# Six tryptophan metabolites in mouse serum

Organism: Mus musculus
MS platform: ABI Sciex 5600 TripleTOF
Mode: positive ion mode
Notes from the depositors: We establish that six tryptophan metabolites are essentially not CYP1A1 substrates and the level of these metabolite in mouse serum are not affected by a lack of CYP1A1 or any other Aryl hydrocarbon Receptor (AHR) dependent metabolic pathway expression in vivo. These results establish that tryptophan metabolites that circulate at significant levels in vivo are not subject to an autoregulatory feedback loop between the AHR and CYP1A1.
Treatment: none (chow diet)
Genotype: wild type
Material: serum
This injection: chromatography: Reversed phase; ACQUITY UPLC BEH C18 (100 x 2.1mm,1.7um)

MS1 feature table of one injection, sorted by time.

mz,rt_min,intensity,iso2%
984.802,10.88,1.3e3,-
984.250,10.88,9.4e2,-
988.133,10.88,9.1e2,-
986.690,10.88,8.1e2,-
989.804,10.88,4.6e2,-
986.468,10.88,4.3e2,-
167.143,10.88,4.0e2,-
968.576,10.88,2.9e2,-
983.810,10.88,2.5e2,-
985.693,10.88,2.0e2,-
195.137,10.88,1.3e2,-
267.157,10.92,1.3e2,-
462.265,10.97,1.0e3,23
560.260,10.97,5.2e2,-
313.142,10.97,1.9e2,-
968.917,10.97,1.8e2,-
382.223,10.97,1.8e2,-
480.277,11.01,1.1e3,-
538.280,11.01,1.0e3,-
569.208,11.01,4.0e2,-
395.165,11.01,2.7e2,-
229.143,11.05,7.5e2,-
357.189,11.05,4.5e2,-
392.227,11.05,3.5e2,-
393.228,11.05,2.1e2,-
420.259,11.05,2.0e2,-
275.125,11.05,1.5e2,-
223.132,11.05,1.4e2,-
255.158,11.05,1.2e2,-
100.956,11.05,1.0e2,-
423.769,11.05,8.4e1,-
277.140,11.10,1.2e3,-
158.961,11.10,8.4e2,-
607.364,11.10,2.3e2,-
149.022,11.10,2.2e2,-
309.202,11.10,1.8e2,-
808.562,11.10,1.7e2,-
467.150,11.14,1.3e3,-
190.933,11.14,1.1e2,-
335.126,11.18,2.5e2,-
96.960,11.18,2.2e2,-
470.279,11.18,1.7e2,-
925.793,11.22,6.0e2,-
427.157,11.22,3.8e2,-
266.171,11.22,3.3e2,-
829.554,11.22,2.6e2,-
829.501,11.22,1.9e2,-
72.936,11.22,1.0e2,-
309.167,11.27,5.5e2,-
128.951,11.27,1.6e2,-
968.794,11.27,1.4e2,-
122.963,11.27,1.2e2,-
55.934,11.27,9.8e1,-
935.348,11.31,2.2e2,-
415.257,11.31,1.8e2,-
236.939,11.31,9.4e1,-
514.297,11.40,1.6e2,-
492.288,11.44,3.0e2,-
321.128,11.44,2.9e2,-
208.941,11.44,2.8e2,-
236.163,11.44,2.1e2,-
458.332,11.44,1.9e2,-
970.470,11.44,1.9e2,-
239.088,11.44,1.6e2,-
321.165,11.44,1.4e2,-
113.962,11.44,1.0e2,-
237.147,11.57,7.3e2,-
497.322,11.57,5.5e2,-
211.168,11.61,8.8e2,-
268.188,11.61,7.5e2,-
130.965,11.61,5.2e2,-
193.158,11.61,4.7e2,-
175.148,11.61,2.7e2,-
273.253,11.61,2.3e2,-
313.145,11.61,2.2e2,-
755.475,11.61,1.3e2,-
112.955,11.66,4.7e2,-
89.939,11.66,1.4e2,-
253.141,11.66,1.2e2,-
673.225,11.66,1.2e2,-
266.152,11.66,1.1e2,-
371.205,11.70,1.4e3,-
442.127,11.70,7.8e2,-
229.142,11.70,6.3e2,-
406.242,11.70,5.4e2,-
158.153,11.70,5.3e2,-
433.258,11.70,2.7e2,-
970.457,11.70,2.6e2,-
185.115,11.70,2.0e2,-
215.127,11.70,1.3e2,-
161.096,11.70,1.0e2,-
159.962,11.70,7.2e1,-
186.955,11.74,1.4e2,-
163.075,11.74,1.1e2,-
207.136,11.79,1.2e2,-
255.158,11.83,2.9e2,-
455.269,11.83,2.9e2,-
309.202,11.83,1.9e2,-
225.147,11.83,1.4e2,-
279.155,11.87,5.8e2,-
